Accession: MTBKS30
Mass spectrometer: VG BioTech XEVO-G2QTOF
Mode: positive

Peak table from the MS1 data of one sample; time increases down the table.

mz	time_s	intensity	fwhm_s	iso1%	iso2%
130.047	387	1.5e2	6	-	-
462.192	388	3.4e2	3	-	-
589.216	388	2.2e2	5	-	-
623.185	388	1.4e2	2	-	-
536.231	388	1.3e2	5	-	-
535.235	388	6.1e2	4	-	-
535.251	388	1.9e2	5	-	-
425.298	388	1.8e2	3	-	-
718.340	388	1.4e2	5	-	-
529.171	388	1.3e2	6	-	-
709.377	389	5.2e2	4	-	-
527.197	389	1.4e2	8	-	-
709.389	390	3.7e2	4	35	-
295.231	390	2.2e2	3	-	-
583.253	390	1.8e2	5	-	-
554.235	390	1.3e2	4	-	-
123.117	390	1.2e2	5	-	-
589.201	391	2.4e2	5	-	-
691.365	391	2.1e2	3	-	-
566.228	391	1.8e2	5	-	-
530.197	391	1.4e2	4	-	-
191.140	391	1.1e2	4	-	-
153.128	391	2.3e2	6	-	-
407.297	391	2.1e2	2	-	-
590.225	391	1.1e2	1	-	-
169.975	391	2.2e2	2	-	-
559.224	391	1.6e2	2	-	-
253.184	391	1.2e2	2	-	-
449.106	391	3.0e2	5	-	-
184.984	391	2.7e2	7	-	-
171.992	391	1.9e2	4	-	-
110.018	391	3.4e2	2	-	-
619.315	391	2.5e2	1	-	-
188.957	391	1.8e2	1	-	-
90.504	391	1.1e2	5	-	-
623.199	392	2.9e2	1	-	-
111.520	392	2.1e2	1	-	-
553.229	392	1.6e2	2	-	-
182.983	392	1.4e2	1	-	-
293.212	392	2.2e2	2	-	-
171.140	392	2.0e2	1	-	-
147.932	392	1.9e2	7	-	-
204.180	392	1.3e2	3	-	-
164.038	392	1.1e2	1	-	-
112.017	392	4.8e2	10	-	-
186.954	392	2.4e2	1	-	-
648.214	392	2.1e2	1	-	-
197.153	392	2.0e2	2	-	-
127.038	392	1.5e2	4	-	-
147.115	392	1.9e2	4	-	-
1097.535	392	1.4e2	2	-	-
185.154	392	1.4e2	1	-	-
201.161	392	1.3e2	2	-	-
199.028	392	1.2e2	3	-	-
449.322	392	3.7e2	1	-	-
656.266	392	3.2e2	2	-	-
625.265	392	2.5e2	1	-	-
110.019	392	2.1e2	12	-	-
240.161	392	1.2e2	1	-	-
295.223	392	2.6e2	2	-	-
621.317	392	1.5e2	3	-	-
143.038	392	1.5e2	1	-	-
112.520	392	1.4e2	2	-	-
199.990	392	1.2e2	2	-	-
563.235	392	1.1e2	2	-	-
277.215	393	5.5e2	3	-	-
936.362	393	2.3e2	1	-	-
632.292	393	1.7e2	1	-	-
355.099	393	1.6e2	3	-	-
102.013	393	1.5e2	1	-	-
121.101	393	1.4e2	1	-	-
620.342	393	1.4e2	2	-	-
171.136	393	1.3e2	1	-	-
648.206	393	1.9e2	2	-	-
135.115	393	1.5e2	8	-	-
171.149	393	1.5e2	3	-	-
182.985	393	1.2e2	3	-	-
158.002	393	6.1e2	6	-	-
90.504	393	2.1e2	1	-	-
190.958	393	1.8e2	3	-	-
626.249	393	1.4e2	1	-	-
397.344	393	1.1e2	3	-	-
525.268	393	5.2e2	4	47	-
163.035	393	4.5e2	1	-	-
142.121	393	2.7e2	2	-	-
225.168	393	1.5e2	9	-	-
623.185	393	4.4e2	2	-	-
618.310	393	2.5e2	1	-	-
239.198	393	2.1e2	1	-	-
171.140	393	2.0e2	7	-	-
221.191	393	1.9e2	2	-	-
519.245	393	1.6e2	2	-	-
240.202	393	1.3e2	2	-	-
566.206	393	1.2e2	1	-	-
149.134	394	1.3e2	9	-	-
620.325	394	5.3e2	2	-	-
130.966	394	2.2e2	7	-	-
128.948	394	1.9e2	1	-	-
135.117	394	1.8e2	2	-	-
632.218	394	1.6e2	3	-	-
